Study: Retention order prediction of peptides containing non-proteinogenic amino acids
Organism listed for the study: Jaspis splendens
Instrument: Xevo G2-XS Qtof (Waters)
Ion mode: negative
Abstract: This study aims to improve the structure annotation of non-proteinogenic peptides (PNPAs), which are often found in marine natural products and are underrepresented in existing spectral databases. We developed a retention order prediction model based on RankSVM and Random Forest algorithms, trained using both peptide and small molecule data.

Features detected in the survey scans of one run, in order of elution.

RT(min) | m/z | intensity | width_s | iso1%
10.05 | 1254.614 | 3.2e2 | 1 | -
10.05 | 117.924 | 2.8e2 | 1 | -
10.05 | 117.927 | 2.9e2 | 1 | -
10.06 | 340.206 | 2.7e2 | 1 | -
10.06 | 1233.830 | 2.6e2 | 1 | -
10.07 | 311.167 | 3.6e2 | 2 | -
10.07 | 115.925 | 2.2e2 | 2 | -
10.09 | 1232.834 | 2.9e2 | 1 | -
10.09 | 1278.826 | 2.2e2 | 1 | -
10.09 | 99.928 | 2.3e2 | 2 | -
10.09 | 325.192 | 2.2e2 | 1 | -
10.10 | 117.928 | 4.2e2 | 1 | -
10.10 | 216.854 | 2.5e2 | 1 | -
10.10 | 311.168 | 3.9e2 | 1 | -
10.11 | 144.922 | 2.9e2 | 1 | -
10.11 | 1232.819 | 3.5e2 | 0 | -
10.11 | 102.937 | 2.5e2 | 1 | -
10.11 | 174.871 | 2.5e2 | 1 | -
10.11 | 144.920 | 2.3e2 | 1 | -
10.12 | 216.852 | 4.4e2 | 1 | -
10.12 | 100.941 | 3.3e2 | 1 | -
10.12 | 311.178 | 2.9e2 | 1 | -
10.13 | 325.177 | 3.0e2 | 2 | -
10.15 | 115.918 | 2.4e2 | 1 | -
10.15 | 101.934 | 2.3e2 | 1 | -
10.16 | 271.229 | 2.7e2 | 1 | -
10.16 | 200.857 | 2.6e2 | 1 | -
10.17 | 200.862 | 2.7e2 | 1 | -
10.17 | 325.190 | 3.5e2 | 3 | -
10.17 | 117.929 | 4.7e2 | 2 | -
10.18 | 115.918 | 2.9e2 | 1 | -
10.18 | 99.922 | 2.3e2 | 2 | -
10.18 | 99.926 | 5.0e2 | 1 | -
10.18 | 100.938 | 4.4e2 | 1 | -
10.19 | 311.164 | 3.3e2 | 1 | -
10.19 | 325.183 | 2.8e2 | 1 | -
10.19 | 117.924 | 3.2e2 | 1 | -
10.20 | 216.851 | 4.1e2 | 2 | -
10.20 | 144.920 | 2.4e2 | 2 | -
10.20 | 325.189 | 3.3e2 | 1 | -
10.20 | 216.859 | 3.0e2 | 1 | -
10.20 | 311.167 | 4.3e2 | 0 | -
10.21 | 100.927 | 3.6e2 | 0 | -
10.21 | 114.933 | 2.3e2 | 1 | -
10.21 | 1232.844 | 2.2e2 | 1 | -
10.21 | 325.176 | 2.7e2 | 2 | -
10.22 | 200.853 | 2.5e2 | 1 | -
10.22 | 99.927 | 3.1e2 | 2 | -
10.23 | 325.185 | 4.5e2 | 4 | -
10.24 | 339.210 | 4.0e2 | 1 | -
10.24 | 116.939 | 2.8e2 | 1 | -
10.24 | 486.285 | 2.2e2 | 1 | -
10.24 | 216.851 | 3.3e2 | 1 | -
10.25 | 339.194 | 5.0e2 | 2 | -
10.25 | 311.162 | 2.8e2 | 2 | -
10.25 | 339.216 | 3.0e2 | 1 | -
10.25 | 117.932 | 2.5e2 | 2 | -
10.26 | 200.857 | 3.5e2 | 1 | -
10.26 | 101.932 | 2.1e2 | 1 | -
10.26 | 325.179 | 4.3e2 | 1 | -
10.26 | 199.848 | 2.3e2 | 1 | -
10.27 | 216.855 | 2.6e2 | 1 | -
10.27 | 200.864 | 2.8e2 | 0 | -
10.28 | 101.937 | 3.6e2 | 1 | -
10.29 | 340.211 | 2.4e2 | 1 | -
10.29 | 99.924 | 2.7e2 | 1 | -
10.29 | 485.281 | 5.8e2 | 1 | -
10.30 | 325.190 | 5.0e2 | 2 | -
10.30 | 200.855 | 2.3e2 | 1 | -
10.30 | 311.177 | 2.4e2 | 2 | -
10.31 | 117.928 | 4.1e2 | 3 | -
10.31 | 216.851 | 3.8e2 | 2 | -
10.31 | 101.934 | 2.4e2 | 1 | -
10.31 | 311.166 | 2.6e2 | 2 | -
10.32 | 115.919 | 2.2e2 | 3 | -
10.33 | 216.856 | 3.2e2 | 1 | -
10.34 | 486.275 | 2.2e2 | 1 | -
10.34 | 339.209 | 4.0e2 | 2 | -
10.34 | 216.852 | 3.9e2 | 0 | -
10.34 | 485.294 | 5.1e2 | 1 | -
10.35 | 271.232 | 3.5e2 | 1 | -
10.35 | 339.191 | 4.4e2 | 1 | -
10.35 | 144.924 | 2.5e2 | 1 | -
10.35 | 325.190 | 2.5e2 | 1 | -
10.36 | 100.939 | 4.9e2 | 1 | -
10.37 | 216.855 | 4.2e2 | 1 | -
10.37 | 117.933 | 2.2e2 | 2 | -
10.37 | 486.288 | 3.9e2 | 1 | -
10.37 | 174.864 | 3.3e2 | 1 | -
10.38 | 311.168 | 2.5e2 | 2 | -
10.38 | 99.926 | 2.6e2 | 2 | -
10.41 | 115.919 | 3.0e2 | 2 | -
10.42 | 117.935 | 2.6e2 | 1 | -
10.42 | 99.923 | 2.2e2 | 1 | -
10.42 | 101.934 | 2.6e2 | 1 | -
10.43 | 216.849 | 2.4e2 | 2 | -
10.45 | 325.182 | 4.4e2 | 2 | -
10.45 | 117.930 | 4.2e2 | 3 | -
10.46 | 216.858 | 3.7e2 | 2 | -
10.47 | 100.940 | 3.7e2 | 1 | -
